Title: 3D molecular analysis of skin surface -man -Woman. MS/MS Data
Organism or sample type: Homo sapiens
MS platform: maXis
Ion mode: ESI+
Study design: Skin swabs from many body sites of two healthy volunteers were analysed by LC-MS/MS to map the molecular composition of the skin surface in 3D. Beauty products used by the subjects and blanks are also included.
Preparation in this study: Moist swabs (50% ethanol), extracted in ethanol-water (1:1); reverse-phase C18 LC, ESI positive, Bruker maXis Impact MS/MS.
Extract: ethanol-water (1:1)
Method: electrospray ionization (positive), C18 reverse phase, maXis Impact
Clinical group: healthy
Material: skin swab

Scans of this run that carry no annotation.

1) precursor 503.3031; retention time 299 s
- 449.2892 | 100
- 167.0862 | 90
- 335.8661 | 90
- 201.1141 | 86
- 279.8181 | 86
- 228.2722 | 84
- 290.1588 | 83
- 500.4005 | 83
- 195.1002 | 79
- 190.9500 | 76
- 389.1961 | 75
- 501.4517 | 73
- 351.1355 | 71
- 417.7158 | 71
- 139.9255 | 68
- 192.9932 | 68
- 188.1115 | 67
- 468.3174 | 67
- 501.3047 | 65
- 124.1644 | 62
- 364.7120 | 62
- 389.2259 | 62
- 475.1686 | 62
- 501.3331 | 62
- 441.3141 | 60
- 305.1762 | 59
- 347.1380 | 59
- 275.0811 | 57

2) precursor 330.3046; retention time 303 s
- 294.2791 | 100
- 248.0965 | 46
- 165.1031 | 36
- 149.0576 | 34
- 211.1332 | 33
- 120.8534 | 32
- 197.1063 | 32
- 94.0655 | 30
- 292.2603 | 30
- 293.1353 | 30
- 294.3189 | 30
- 313.2875 | 30
- 278.0591 | 29
- 197.1761 | 28
- 302.1617 | 28
- 134.0487 | 27
- 238.1423 | 26
- 265.2769 | 25
- 277.2566 | 25
- 239.2369 | 24
- 179.1021 | 23
- 328.1523 | 23
- 264.8589 | 23
- 119.0812 | 22
- 175.0714 | 22
- 289.1623 | 22
- 137.0912 | 21
- 128.0594 | 21

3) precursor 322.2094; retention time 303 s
- 140.0374 | 100
- 149.1378 | 47
- 185.1395 | 40
- 264.1081 | 37
- 275.1266 | 37
- 212.0074 | 34
- 141.0390 | 34
- 227.1005 | 34
- 191.1751 | 33
- 261.1024 | 31
- 112.0560 | 31
- 187.0453 | 30
- 230.1155 | 29
- 94.0636 | 27
- 204.1107 | 27
- 287.1994 | 27
- 320.1977 | 26
- 120.0910 | 24
- 303.0792 | 24
- 247.2039 | 23
- 277.1704 | 19
- 261.1377 | 10
- 170.7925 | 8

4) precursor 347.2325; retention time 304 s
- 287.1942 | 100
- 194.1141 | 87
- 345.0806 | 87
- 257.2704 | 83
- 283.0727 | 83
- 135.0806 | 74
- 207.9958 | 72
- 345.2856 | 72
- 345.2154 | 70
- 256.9641 | 62
- 310.2725 | 60
- 299.8208 | 57
- 160.0460 | 55
- 268.1957 | 55
- 327.1976 | 34
- 288.2087 | 32
- 230.1880 | 26
- 270.1842 | 25
- 257.0693 | 21
- 113.0526 | 19

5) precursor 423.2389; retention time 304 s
- 423.2326 | 100
- 343.1991 | 19
- 411.7647 | 17
- 217.0148 | 15
- 301.1936 | 14
- 364.1295 | 14
- 177.0491 | 13
- 122.0662 | 13
- 343.1438 | 13
- 362.1839 | 13
- 414.2439 | 13
- 300.2342 | 12
- 287.2059 | 12
- 277.1901 | 12
- 286.2286 | 12
- 342.0608 | 12
- 349.1755 | 11
- 406.2226 | 11
- 253.1498 | 11
- 265.1179 | 11
- 136.9093 | 11
- 250.1601 | 11
- 314.2179 | 11
- 353.1585 | 11
- 171.0577 | 10
- 366.1374 | 10
- 420.2767 | 10
- 365.0719 | 10

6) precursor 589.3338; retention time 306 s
- 571.3126 | 100
- 383.2104 | 93
- 554.3071 | 81
- 571.9199 | 69
- 416.2392 | 64
- 213.1098 | 63
- 219.1043 | 60
- 569.3168 | 60
- 193.1585 | 56
- 419.2737 | 49
- 125.0967 | 47
- 275.2155 | 47
- 346.0179 | 47
- 394.0808 | 47
- 235.1449 | 46
- 420.8972 | 45
- 116.8978 | 44
- 202.0770 | 44
- 427.2289 | 44
- 227.1248 | 44
- 397.2127 | 44
- 401.2135 | 44
- 555.2988 | 44
- 428.2415 | 43
- 585.3334 | 43
- 229.0930 | 42
- 415.2653 | 42
- 224.1170 | 41

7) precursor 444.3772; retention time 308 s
- 219.1308 | 100
- 220.9908 | 100
- 177.1683 | 96
- 191.1062 | 80
- 180.0675 | 73
- 255.2631 | 68
- 341.3244 | 67
- 385.2574 | 67
- 396.4707 | 67
- 239.1506 | 65
- 409.2688 | 65
- 322.3163 | 64
- 224.0872 | 62
- 352.0598 | 61
- 384.1840 | 61
- 123.1151 | 59
- 438.2035 | 59
- 442.3484 | 59
- 171.1385 | 56
- 263.2257 | 56
- 407.2943 | 56
- 153.1379 | 55
- 325.2677 | 55
- 359.1943 | 55
- 384.0786 | 55
- 255.1900 | 52
- 337.2305 | 52
- 313.1852 | 50

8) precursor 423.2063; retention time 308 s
- 421.2574 | 100
- 265.0596 | 95
- 232.8222 | 91
- 285.1878 | 86
- 365.1708 | 83
- 308.7212 | 78
- 377.9023 | 78
- 155.0724 | 77
- 312.2279 | 73
- 384.1996 | 70
- 393.1017 | 67
- 105.0708 | 66
- 142.0779 | 66
- 180.9632 | 66
- 405.2205 | 66
- 195.0273 | 64
- 359.1038 | 61
- 307.1811 | 59
- 363.1883 | 59
- 382.2672 | 58
- 289.1384 | 56
- 401.0169 | 56
- 421.0728 | 52
- 420.2319 | 50
- 174.9159 | 47
- 235.1022 | 47
- 403.2598 | 45
- 303.8972 | 44

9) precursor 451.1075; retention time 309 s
- 155.1021 | 100
- 95.0835 | 84
- 393.1687 | 84
- 449.3383 | 83
- 297.2039 | 81
- 334.0693 | 81
- 337.1939 | 81
- 156.8942 | 78
- 163.0738 | 78
- 371.1583 | 76
- 449.2321 | 76
- 318.9842 | 74
- 351.2798 | 74
- 442.3250 | 74
- 189.9935 | 72
- 411.2278 | 71
- 448.2843 | 71
- 360.1491 | 69
- 369.1864 | 69
- 448.2251 | 69
- 173.1307 | 67
- 197.9004 | 67
- 404.1395 | 67
- 439.2539 | 65
- 251.1620 | 64
- 432.3102 | 62
- 375.1025 | 60
- 200.0677 | 59

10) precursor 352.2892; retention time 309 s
- 336.2298 | 100
- 134.9742 | 77
- 216.9210 | 77
- 163.0407 | 72
- 145.0610 | 66
- 214.1192 | 63
- 294.2128 | 62
- 350.1915 | 62
- 279.1917 | 60
- 121.0590 | 57
- 204.1503 | 57
- 333.1968 | 55
- 155.1046 | 54
- 193.0811 | 54
- 332.2167 | 54
- 295.1831 | 52
- 321.1454 | 52
- 161.0747 | 49
- 333.6693 | 49
- 161.0040 | 43
- 242.9045 | 43
- 333.2404 | 35
- 110.0676 | 26
- 239.9791 | 20
- 330.6950 | 9

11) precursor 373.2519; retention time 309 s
- 313.2111 | 100
- 253.2141 | 37
- 314.2156 | 32
- 320.6997 | 17
- 125.1617 | 15
- 305.1404 | 15
- 354.0604 | 15
- 285.2900 | 15
- 149.0332 | 14
- 97.0673 | 13
- 254.2466 | 13
- 293.2067 | 13
- 95.0835 | 12
- 155.1120 | 12
- 371.1736 | 12
- 345.7366 | 12
- 162.1322 | 12
- 170.9979 | 12
- 254.2244 | 12
- 371.2151 | 12
- 251.2409 | 11
- 355.0760 | 11
- 256.8554 | 11
- 322.3591 | 11
- 358.1351 | 11
- 337.2894 | 10
- 253.0612 | 9
- 164.1480 | 9

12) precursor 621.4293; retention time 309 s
- 211.0983 | 100
- 423.6986 | 97
- 561.8885 | 96
- 619.3829 | 88
- 177.1100 | 87
- 338.1813 | 81
- 356.1643 | 80
- 425.2500 | 78
- 107.0836 | 75
- 213.9270 | 75
- 362.2332 | 75
- 619.3375 | 72
- 190.1136 | 70
- 295.1694 | 70
- 208.1220 | 68
- 186.8057 | 65
- 250.1412 | 65
- 312.2841 | 65
- 421.2238 | 65
- 531.2029 | 65
- 125.0904 | 64
- 435.2506 | 64
- 619.2653 | 64
- 135.0782 | 62
- 353.2071 | 61
- 585.3478 | 61
- 140.0734 | 59
- 155.0971 | 59

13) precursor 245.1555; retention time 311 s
- 91.1108 | 100
- 227.1819 | 89
- 160.1340 | 84
- 215.0959 | 77
- 180.1236 | 76
- 134.0486 | 68
- 138.0084 | 66
- 243.0435 | 61
- 208.9842 | 55
- 205.1639 | 29
- 205.0528 | 24

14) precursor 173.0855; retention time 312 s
- 104.0087 | 100
- 115.0376 | 88
- 132.0103 | 76
- 171.1125 | 22
- 133.8529 | 20

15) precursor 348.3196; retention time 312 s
- 332.7612 | 100
- 346.2988 | 93
- 346.2069 | 87
- 238.0931 | 85
- 131.1087 | 83
- 142.0851 | 78
- 241.2047 | 77
- 233.1230 | 75
- 222.9864 | 73
- 249.9777 | 73
- 122.0596 | 72
- 143.1070 | 72
- 316.2179 | 72
- 265.2509 | 67
- 239.2307 | 65
- 328.1522 | 63
- 209.1512 | 62
- 251.1180 | 62
- 324.0552 | 58
- 261.0765 | 57
- 156.0902 | 55
- 291.1181 | 50
- 251.2316 | 48
- 346.3109 | 47
- 234.1299 | 42
- 290.9620 | 18

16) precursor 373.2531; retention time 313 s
- 313.2131 | 100
- 314.2153 | 33
- 253.2187 | 23
- 254.2468 | 16
- 113.8623 | 15
- 253.2577 | 13
- 255.2442 | 13
- 287.1150 | 13
- 320.1368 | 13
- 370.8289 | 12
- 371.7339 | 12
- 337.2270 | 12
- 357.2283 | 11
- 260.9833 | 11
- 317.2238 | 11
- 108.1345 | 10
- 227.1244 | 10
- 137.0972 | 10
- 211.1505 | 10
- 343.1477 | 10
- 231.1340 | 10
- 289.1724 | 10
- 175.1504 | 10
- 210.1194 | 10
- 245.1306 | 10
- 304.0812 | 10
- 313.2577 | 10
- 371.2046 | 10

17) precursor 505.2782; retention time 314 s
- 505.2734 | 100
- 503.2984 | 55
- 123.0445 | 36
- 265.2088 | 35
- 468.2559 | 35
- 361.9077 | 31
- 386.0158 | 31
- 283.1563 | 30
- 331.2165 | 30
- 184.9418 | 29
- 503.3909 | 29
- 113.0568 | 29
- 258.0786 | 29
- 485.3115 | 29
- 219.9684 | 28
- 277.1903 | 28
- 101.0885 | 27
- 246.1287 | 27
- 454.3516 | 27
- 485.3618 | 27
- 487.3348 | 27
- 125.0927 | 27
- 159.0982 | 27
- 443.3471 | 27
- 448.0444 | 26
- 163.1501 | 25
- 181.1156 | 25
- 233.1565 | 25

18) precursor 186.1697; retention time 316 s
- 186.1672 | 100
- 90.9665 | 28
- 114.0908 | 22
- 78.0030 | 22
- 176.1000 | 21
- 129.0908 | 21
- 128.9800 | 20
- 131.9716 | 19
- 128.1045 | 18
- 140.1042 | 17
- 176.8296 | 17
- 142.1205 | 17
- 161.9526 | 16
- 168.1371 | 16
- 184.1201 | 13
- 184.1768 | 8
- 135.0437 | 7

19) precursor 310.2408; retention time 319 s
- 268.2598 | 100
- 290.7003 | 40
- 95.0232 | 38
- 295.2284 | 36
- 271.1300 | 35
- 271.7431 | 35
- 146.8593 | 33
- 295.2786 | 33
- 280.0400 | 32
- 254.2845 | 32
- 291.1880 | 32
- 163.1143 | 31
- 109.0967 | 29
- 208.0816 | 28
- 261.0344 | 28
- 201.9891 | 27
- 125.0592 | 27
- 198.2392 | 27
- 127.0500 | 26
- 205.1067 | 25
- 308.2910 | 25
- 258.8717 | 24
- 308.2350 | 24
- 250.0524 | 23
- 249.1316 | 22
- 259.1247 | 22
- 165.0850 | 19
- 269.1902 | 9

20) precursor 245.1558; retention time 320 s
- 184.0900 | 100
- 216.1068 | 88
- 197.9815 | 87
- 243.0981 | 78
- 235.1387 | 73
- 216.1448 | 70
- 220.9107 | 70
- 243.1246 | 68
- 226.9772 | 63
- 228.1360 | 60
- 142.9069 | 57
- 243.2301 | 52
- 207.1668 | 50
- 204.9984 | 22

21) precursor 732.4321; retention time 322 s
- 732.4247 | 100
- 729.4117 | 74
- 233.1561 | 73
- 500.2960 | 70
- 730.6159 | 66
- 730.4666 | 64
- 529.3051 | 62
- 404.2151 | 58
- 476.2865 | 55
- 730.2179 | 55
- 584.3510 | 53
- 149.1303 | 52
- 199.1649 | 52
- 436.8376 | 52
- 226.9022 | 51
- 409.2120 | 51
- 695.3809 | 51
- 730.3735 | 51
- 713.4130 | 49
- 729.9316 | 49
- 401.1759 | 48
- 469.2548 | 48
- 496.2711 | 48
- 359.2505 | 47
- 473.2683 | 47
- 689.4476 | 47
- 730.4122 | 47
- 333.1420 | 46

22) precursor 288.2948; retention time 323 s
- 270.2767 | 100
- 271.2748 | 24
- 252.2766 | 23
- 240.2659 | 21
- 103.8889 | 18
- 114.1044 | 17
- 140.1087 | 16
- 124.1196 | 15
- 259.2082 | 15
- 179.0647 | 15
- 194.1028 | 15
- 171.1410 | 14
- 111.1183 | 13
- 158.1131 | 13
- 272.9553 | 13
- 273.2137 | 13
- 251.1904 | 13
- 276.3160 | 13
- 216.0776 | 13
- 227.0313 | 13
- 151.0125 | 12
- 193.1945 | 12
- 227.1932 | 12
- 109.1030 | 12
- 125.0926 | 12
- 253.2638 | 11
- 266.1786 | 11
- 184.1306 | 11

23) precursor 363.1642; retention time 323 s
- 278.1484 | 100
- 255.0532 | 89
- 137.0957 | 86
- 123.0422 | 76
- 309.2669 | 76
- 321.1560 | 75
- 329.2597 | 73
- 264.1046 | 71
- 361.2376 | 70
- 349.0155 | 68
- 326.3068 | 67
- 345.3172 | 62
- 249.1381 | 59
- 119.0051 | 57
- 223.1289 | 57
- 345.0782 | 57
- 172.1213 | 56
- 273.1427 | 56
- 346.3252 | 54
- 147.1104 | 49
- 293.1453 | 49
- 344.3097 | 49
- 311.2475 | 48
- 219.1337 | 46
- 252.2640 | 46
- 135.1245 | 44
- 224.1259 | 40
- 207.9755 | 37

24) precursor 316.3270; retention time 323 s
- 300.2837 | 100
- 237.2155 | 41
- 297.1558 | 37
- 165.1286 | 37
- 281.2040 | 36
- 229.2135 | 33
- 275.2056 | 33
- 101.0384 | 31
- 291.8519 | 31
- 123.1172 | 27
- 150.0676 | 25
- 268.2574 | 24
- 314.3225 | 24
- 298.3130 | 22
- 263.1998 | 20
- 258.8206 | 20
- 282.2861 | 17
- 278.2181 | 13

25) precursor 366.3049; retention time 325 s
- 318.7035 | 100
- 173.9041 | 87
- 236.0247 | 78
- 268.1629 | 72
- 305.1683 | 71
- 364.3398 | 71
- 323.1565 | 69
- 149.1353 | 65
- 279.0620 | 63
- 346.3253 | 63
- 347.3149 | 63
- 350.2474 | 60
- 275.1594 | 57
- 347.1220 | 56
- 205.0499 | 50
- 233.0622 | 50
- 249.1350 | 49
- 364.2072 | 49
- 170.9927 | 43
- 313.2169 | 43
- 101.1325 | 41
- 177.9373 | 38
- 221.1180 | 38
- 276.2599 | 38
- 332.2929 | 34
- 343.1991 | 18

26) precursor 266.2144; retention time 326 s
- 263.9783 | 100
- 249.2164 | 92
- 207.1267 | 81
- 262.0643 | 71
- 245.0647 | 31
- 249.1442 | 25
- 224.1079 | 17
- 232.9176 | 10

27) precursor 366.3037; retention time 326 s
- 305.0741 | 100
- 235.1417 | 97
- 248.0459 | 87
- 140.9154 | 82
- 123.0421 | 78
- 211.0933 | 75
- 289.2091 | 75
- 308.1163 | 73
- 205.1238 | 72
- 133.8964 | 70
- 161.1302 | 70
- 95.0485 | 68
- 117.0935 | 67
- 364.2621 | 65
- 306.2467 | 58
- 180.1421 | 55
- 243.0997 | 53
- 277.0474 | 53
- 173.1279 | 50
- 238.0498 | 48
- 234.2727 | 38
- 226.0224 | 35
- 249.1944 | 35

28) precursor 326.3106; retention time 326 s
- 266.2075 | 100
- 308.2959 | 67
- 287.2900 | 51
- 165.0901 | 46
- 309.3145 | 46
- 183.1111 | 46
- 285.2802 | 46
- 137.0653 | 43
- 279.1415 | 43
- 235.0684 | 36
- 265.1404 | 36
- 129.0385 | 35
- 267.2086 | 35
- 291.2841 | 35
- 239.0211 | 34
- 264.9589 | 33
- 210.1537 | 31
- 291.1992 | 31
- 281.0700 | 30
- 263.0930 | 29
- 265.1728 | 29
- 284.2856 | 29
- 307.2680 | 29
- 268.2604 | 28
- 282.0719 | 26
- 168.9790 | 24
- 233.1470 | 24
- 309.1896 | 23

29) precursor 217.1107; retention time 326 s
- 172.0820 | 100
- 195.0188 | 76
- 182.1241 | 71
- 170.1270 | 68
- 167.0906 | 64
- 215.0927 | 55
- 183.1704 | 48
- 184.0657 | 26
- 195.1216 | 24
- 179.8831 | 12

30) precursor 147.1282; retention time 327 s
- 129.1133 | 100
- 144.9788 | 44
- 121.9702 | 39
- 96.0835 | 37
- 134.0853 | 35
- 131.9607 | 34
- 132.0671 | 32
- 133.9540 | 28
- 131.0629 | 26
- 128.9526 | 25
- 135.1059 | 25
- 131.0424 | 23
- 88.1096 | 21
- 132.9516 | 11
- 110.9232 | 8

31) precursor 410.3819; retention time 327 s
- 410.3764 | 100
- 138.1205 | 25
- 314.8813 | 20
- 343.9588 | 20
- 208.1678 | 19
- 249.1129 | 19
- 376.3291 | 18
- 369.2015 | 18
- 147.0259 | 17
- 125.0125 | 17
- 268.1335 | 17
- 217.1965 | 17
- 338.3422 | 16
- 339.3643 | 16
- 370.1888 | 16
- 381.2948 | 16
- 408.2948 | 16
- 183.1139 | 16
- 321.3200 | 16
- 393.3106 | 16
- 337.2047 | 15
- 341.9723 | 15
- 387.1736 | 15
- 201.1246 | 15
- 373.2007 | 15
- 331.2198 | 14
- 372.2440 | 14
- 109.1030 | 14

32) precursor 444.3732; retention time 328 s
- 444.3666 | 100
- 325.2695 | 64
- 442.3583 | 53
- 256.9637 | 34
- 425.1990 | 29
- 400.7418 | 28
- 330.0654 | 26
- 277.1270 | 26
- 215.0870 | 25
- 425.2975 | 25
- 299.2073 | 23
- 326.2768 | 23
- 431.1455 | 23
- 99.0478 | 23
- 249.1411 | 23
- 340.2778 | 23
- 212.1713 | 22
- 213.0894 | 22
- 311.3738 | 22
- 239.0919 | 22
- 380.9490 | 22
- 314.7966 | 21
- 317.1810 | 21
- 441.7516 | 21
- 123.8935 | 20
- 325.1736 | 20
- 442.2662 | 20
- 249.1035 | 20

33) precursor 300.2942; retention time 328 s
- 282.2772 | 100
- 193.1557 | 73
- 298.3026 | 66
- 281.2448 | 60
- 110.9526 | 53
- 251.9321 | 53
- 112.9932 | 49
- 229.0990 | 49
- 283.2785 | 49
- 215.1278 | 45
- 111.1014 | 44
- 249.2260 | 44
- 120.0647 | 43
- 253.9863 | 43
- 284.1750 | 42
- 255.1040 | 40
- 229.0688 | 38
- 240.2288 | 37
- 243.0967 | 37
- 158.0179 | 35
- 257.2445 | 34
- 298.3301 | 34
- 239.2335 | 33
- 244.1031 | 33
- 149.1304 | 31
- 239.1689 | 30
- 264.2695 | 25
- 297.2758 | 23

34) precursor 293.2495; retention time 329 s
- 160.1324 | 100
- 161.1368 | 12
- 162.1425 | 10
- 282.1625 | 10
- 133.1033 | 9
- 140.0146 | 9
- 249.2168 | 9
- 223.1261 | 8
- 275.1992 | 8
- 220.1898 | 8
- 273.2090 | 8
- 167.1135 | 8
- 161.0647 | 8
- 162.0639 | 8
- 82.0529 | 7
- 134.1178 | 7
- 141.1236 | 7
- 291.0978 | 7
- 248.2375 | 7
- 88.1247 | 7
- 291.1895 | 7
- 115.8672 | 7
- 173.0548 | 7
- 184.9959 | 7
- 212.9801 | 7
- 222.9805 | 7
- 151.9508 | 7
- 142.1183 | 6

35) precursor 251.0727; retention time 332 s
- 229.0876 | 100
- 202.0407 | 88
- 135.1179 | 82
- 95.0837 | 75
- 147.1108 | 72
- 193.1535 | 68
- 229.9952 | 68
- 209.0825 | 46
- 111.0745 | 16
- 154.8572 | 16
- 134.9121 | 11

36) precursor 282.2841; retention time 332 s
- 265.2094 | 100
- 117.0724 | 68
- 105.0425 | 63
- 223.0939 | 62
- 264.2733 | 61
- 252.2635 | 54
- 121.1009 | 52
- 269.0377 | 50
- 107.0839 | 49
- 222.0013 | 45
- 237.7805 | 44
- 240.0291 | 44
- 221.1126 | 41
- 135.1202 | 39
- 125.0663 | 38
- 253.2708 | 34
- 263.2328 | 15

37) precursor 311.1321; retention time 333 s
- 142.9352 | 100
- 267.0336 | 62
- 256.0049 | 44
- 231.1705 | 43
- 191.1257 | 40
- 207.0785 | 39
- 167.0885 | 38
- 309.2464 | 38
- 309.2709 | 38
- 212.9852 | 37
- 293.2176 | 37
- 134.0603 | 36
- 251.0520 | 36
- 268.2676 | 36
- 271.0553 | 36
- 145.9278 | 34
- 177.0547 | 33
- 198.1640 | 33
- 275.1895 | 33
- 222.0811 | 33
- 296.2916 | 33
- 138.9336 | 31
- 197.0785 | 28
- 309.0150 | 26
- 296.2307 | 22
- 286.0372 | 19
- 143.0881 | 18
- 224.9315 | 17

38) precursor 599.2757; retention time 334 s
- 311.1212 | 100
- 337.2760 | 88
- 161.0598 | 44
- 221.0502 | 44
- 144.0705 | 43
- 102.0694 | 41
- 302.6845 | 41
- 329.1736 | 41
- 142.9358 | 40
- 493.6910 | 40
- 556.3225 | 39
- 133.0828 | 38
- 267.1540 | 37
- 349.1425 | 37
- 97.1047 | 37
- 240.7447 | 37
- 311.1778 | 37
- 395.2647 | 37
- 123.0755 | 36
- 353.1703 | 34
- 597.3011 | 34
- 223.1471 | 33
- 136.9189 | 32
- 338.1086 | 32
- 571.6352 | 32
- 225.0509 | 31
- 327.1043 | 31
- 579.2976 | 31

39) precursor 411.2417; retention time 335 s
- 409.1970 | 100
- 411.2409 | 35
- 119.0811 | 21
- 403.7435 | 20
- 259.1762 | 20
- 379.0134 | 20
- 308.1690 | 18
- 377.2680 | 18
- 232.1395 | 17
- 408.7978 | 17
- 155.1417 | 16
- 326.0356 | 16
- 409.2536 | 16
- 209.1712 | 15
- 252.2261 | 15
- 376.3061 | 15
- 148.0848 | 15
- 393.2852 | 15
- 349.3280 | 14
- 313.2661 | 14
- 299.2419 | 14
- 351.2462 | 13
- 223.1022 | 12
- 391.3477 | 12
- 371.0587 | 12
- 313.1217 | 11
- 349.1718 | 11
- 409.0312 | 11

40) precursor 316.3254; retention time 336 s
- 316.3209 | 100
- 296.2849 | 7
- 281.2541 | 6
- 192.8794 | 5
- 276.1046 | 5
- 89.9370 | 5
- 176.9063 | 5
- 188.0101 | 5
- 313.3650 | 5
- 120.8971 | 4
- 299.1625 | 4
- 255.1965 | 4
- 262.0197 | 4
- 311.8063 | 4
- 128.0887 | 4
- 150.0580 | 4
- 105.0291 | 4
- 165.1210 | 4
- 185.9473 | 4
- 282.0824 | 4
- 183.1384 | 3
- 298.3065 | 3
- 149.0576 | 3
- 263.2323 | 3
- 277.2135 | 3
- 297.3002 | 3
- 95.0836 | 3
- 253.2577 | 3

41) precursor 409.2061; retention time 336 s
- 247.0976 | 100
- 243.1126 | 95
- 369.0873 | 93
- 137.0539 | 83
- 335.1435 | 81
- 311.1284 | 78
- 350.1359 | 78
- 225.1881 | 76
- 363.0710 | 73
- 407.2745 | 73
- 323.1138 | 71
- 389.2328 | 69
- 124.9993 | 68
- 330.1490 | 68
- 373.2050 | 68
- 223.1440 | 66
- 307.1185 | 66
- 354.2704 | 66
- 401.1408 | 66
- 121.1051 | 63
- 184.9825 | 63
- 133.1010 | 61
- 283.2803 | 61
- 320.3045 | 61
- 366.3167 | 61
- 393.3427 | 59
- 405.9101 | 59
- 217.0443 | 56

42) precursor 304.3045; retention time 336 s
- 254.2786 | 100
- 265.1740 | 85
- 302.1670 | 73
- 302.2725 | 71
- 267.1928 | 68
- 245.1805 | 59
- 121.0854 | 55
- 284.2894 | 55
- 262.0422 | 52
- 285.2062 | 49
- 302.3036 | 49
- 136.1142 | 41
- 261.1377 | 41
- 286.1077 | 40
- 247.1007 | 37
- 137.9617 | 33
- 302.2033 | 25
- 183.1249 | 24

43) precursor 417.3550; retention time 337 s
- 415.2545 | 100
- 131.8572 | 83
- 415.2008 | 81
- 218.0893 | 76
- 244.1408 | 71
- 345.6777 | 71
- 304.1021 | 67
- 97.1007 | 63
- 151.0592 | 63
- 177.1658 | 63
- 297.2487 | 63
- 328.3190 | 61
- 132.9840 | 60
- 415.2924 | 60
- 355.2675 | 57
- 410.2278 | 57
- 403.1243 | 56
- 245.1462 | 53
- 119.0833 | 52
- 147.1202 | 52
- 228.9818 | 52
- 337.1095 | 52
- 355.1250 | 52
- 276.1641 | 51
- 203.0969 | 49
- 223.1738 | 49
- 325.2674 | 49
- 380.1420 | 49

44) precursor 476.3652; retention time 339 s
- 228.9699 | 100
- 328.1958 | 84
- 358.2976 | 81
- 431.3654 | 79
- 461.3271 | 79
- 251.8568 | 78
- 317.1674 | 75
- 374.3172 | 73
- 205.1299 | 71
- 99.0817 | 67
- 297.2283 | 67
- 396.1186 | 67
- 233.1628 | 66
- 344.2733 | 66
- 146.0649 | 64
- 454.2968 | 64
- 419.3304 | 63
- 194.1364 | 60
- 359.1796 | 60
- 231.1523 | 58
- 270.2433 | 58
- 284.2258 | 56
- 306.2822 | 55
- 316.2466 | 55
- 474.3386 | 55
- 197.1539 | 53
- 202.2244 | 53
- 298.2757 | 53

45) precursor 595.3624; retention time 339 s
- 593.3382 | 100
- 580.4909 | 36
- 419.4903 | 34
- 510.0304 | 34
- 159.9353 | 32
- 308.1310 | 32
- 197.1204 | 30
- 309.1869 | 29
- 574.3696 | 27
- 580.2895 | 27
- 367.2011 | 26
- 146.0961 | 26
- 398.2405 | 26
- 299.1459 | 25
- 391.2892 | 25
- 395.2120 | 24
- 259.1990 | 23
- 335.2275 | 23
- 337.1980 | 23
- 535.2938 | 23
- 273.1464 | 23
- 225.1135 | 22
- 228.1665 | 22
- 277.0944 | 22
- 437.0509 | 22
- 225.0688 | 22
- 313.2278 | 22
- 363.2760 | 22

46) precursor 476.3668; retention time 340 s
- 132.8441 | 100
- 297.2765 | 88
- 282.9594 | 85
- 169.1321 | 83
- 423.1056 | 82
- 414.9863 | 80
- 130.0854 | 79
- 283.2270 | 79
- 337.1945 | 79
- 269.2029 | 77
- 315.2353 | 77
- 103.0187 | 76
- 313.2519 | 74
- 385.1838 | 74
- 201.1250 | 71
- 332.2753 | 70
- 365.3198 | 70
- 430.3658 | 70
- 392.1716 | 68
- 461.1733 | 68
- 285.2031 | 67
- 342.2933 | 67
- 414.2649 | 65
- 445.5083 | 65
- 459.2862 | 65
- 474.3396 | 65
- 228.9007 | 64
- 298.2734 | 64

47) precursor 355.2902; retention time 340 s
- 322.3143 | 100
- 263.2304 | 46
- 245.2225 | 45
- 258.0725 | 31
- 252.8337 | 30
- 222.8203 | 26
- 258.2708 | 26
- 225.1853 | 24
- 139.0392 | 24
- 123.1130 | 23
- 225.1047 | 23
- 353.2003 | 23
- 141.0883 | 22
- 264.2409 | 22
- 344.1996 | 22
- 340.3153 | 22
- 107.9650 | 21
- 337.2895 | 21
- 165.1596 | 20
- 289.2167 | 20
- 353.3054 | 19
- 265.1702 | 19
- 308.0507 | 18
- 211.2086 | 18
- 245.0467 | 18
- 298.2690 | 17
- 321.2422 | 17
- 261.2248 | 17

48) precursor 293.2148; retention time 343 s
- 160.1314 | 100
- 160.0890 | 29
- 151.1090 | 28
- 148.0802 | 26
- 161.1355 | 25
- 88.9525 | 24
- 119.0813 | 24
- 98.9847 | 23
- 229.0754 | 23
- 223.1293 | 22
- 235.1698 | 22
- 131.1225 | 21
- 139.0439 | 21
- 273.2228 | 21
- 235.1301 | 21
- 142.1220 | 20
- 191.1505 | 20
- 262.9808 | 20
- 160.0714 | 17
- 255.1078 | 16
- 291.2442 | 16
- 291.1865 | 15
- 275.1698 | 12
- 149.1817 | 10
- 203.8664 | 4
- 110.9196 | 3

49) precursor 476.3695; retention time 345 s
- 255.2426 | 100
- 431.3695 | 85
- 203.0942 | 79
- 217.0532 | 78
- 228.2086 | 72
- 395.1883 | 72
- 301.2182 | 69
- 231.1342 | 68
- 299.2045 | 68
- 155.0924 | 67
- 216.9975 | 67
- 314.2113 | 67
- 385.9418 | 64
- 402.7690 | 64
- 414.1797 | 64
- 256.0685 | 63
- 250.1321 | 61
- 376.2718 | 61
- 415.2740 | 61
- 473.2738 | 61
- 232.0579 | 60
- 390.2978 | 58
- 474.2701 | 57
- 408.3036 | 56
- 414.9780 | 56
- 438.3083 | 56
- 456.2289 | 56
- 460.1694 | 56

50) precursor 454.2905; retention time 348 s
- 374.3210 | 100
- 279.1123 | 67
- 240.9979 | 65
- 376.6541 | 63
- 82.0818 | 61
- 423.2159 | 61
- 123.0424 | 60
- 255.2340 | 59
- 187.0890 | 57
- 184.9474 | 56
- 391.1790 | 56
- 121.0351 | 55
- 291.2509 | 53
- 411.1744 | 52
- 451.2605 | 52
- 375.1956 | 51
- 227.1216 | 49
- 412.2985 | 49
- 271.1929 | 48
- 454.2856 | 48
- 364.1984 | 47
- 379.8086 | 47
- 425.0973 | 47
- 451.3281 | 47
- 452.3773 | 45
- 395.2477 | 44
- 341.2226 | 43
- 362.1768 | 43

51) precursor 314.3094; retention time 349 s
- 296.2941 | 100
- 297.2936 | 49
- 250.1067 | 19
- 279.9771 | 18
- 299.2593 | 14
- 135.0112 | 14
- 226.2135 | 14
- 296.2304 | 14
- 199.9158 | 13
- 297.8288 | 12
- 307.0800 | 12
- 279.2678 | 12
- 118.9900 | 12
- 198.2198 | 11
- 266.2989 | 11
- 105.0688 | 11
- 132.0492 | 11
- 225.2149 | 11
- 310.3846 | 11
- 145.0946 | 11
- 283.2802 | 10
- 233.2203 | 10
- 245.1461 | 10
- 194.0198 | 10
- 266.2762 | 10
- 266.1495 | 9
- 108.0497 | 9
- 109.0990 | 9
